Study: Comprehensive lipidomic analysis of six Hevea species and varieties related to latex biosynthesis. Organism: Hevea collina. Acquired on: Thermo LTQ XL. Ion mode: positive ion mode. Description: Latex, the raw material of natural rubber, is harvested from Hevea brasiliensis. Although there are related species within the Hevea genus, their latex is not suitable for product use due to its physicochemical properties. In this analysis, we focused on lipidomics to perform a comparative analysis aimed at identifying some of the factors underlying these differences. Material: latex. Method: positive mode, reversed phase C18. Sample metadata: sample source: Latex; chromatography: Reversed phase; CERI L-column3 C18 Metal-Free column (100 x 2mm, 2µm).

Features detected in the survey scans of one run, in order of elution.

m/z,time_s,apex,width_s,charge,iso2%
223.1,445,2.7e3,5,-,-
341.1,448,4.2e3,10,-,-
359.0,450,4.5e3,8,-,-
341.1,450,3.4e3,3,-,-
223.1,454,3.8e3,8,-,-
341.1,456,2.9e3,8,-,-
219.2,456,2.3e3,11,-,-
487.3,457,2.7e3,6,-,-
356.1,457,2.4e3,6,-,-
359.0,457,4.4e3,18,-,-
203.1,463,2.5e3,4,-,-
401.1,464,3.6e3,21,-,-
299.1,465,6.1e3,35,-,-
487.3,465,2.3e3,10,-,-
341.1,466,4.1e3,4,-,-
429.1,468,5.7e3,93,-,-
415.0,470,6.7e3,79,-,-
341.1,470,5.4e3,13,-,-
762.3,471,2.5e3,10,-,-
281.1,471,2.9e3,15,-,-
532.3,475,3.6e3,5,-,-
519.1,476,3.9e3,63,-,-
790.4,477,3.7e3,28,-,-
209.0,477,1.7e3,3,-,-
225.0,478,2.6e3,6,-,-
504.1,482,2.4e3,6,-,-
519.2,483,2.9e3,14,-,-
583.2,484,4.6e3,31,-,-
341.1,485,4.8e3,5,-,-
219.2,485,2.5e3,9,-,-
221.1,486,4.6e3,80,-,-
341.1,490,5.8e3,4,-,-
299.1,490,4.9e3,20,-,-
762.3,491,2.3e3,6,-,-
219.2,494,2.2e3,6,-,-
281.1,496,3.4e3,19,-,-
639.2,498,2.7e3,16,-,-
401.1,498,2.7e3,8,-,-
341.1,503,5.1e3,7,-,-
503.1,503,4.6e3,3,1,-
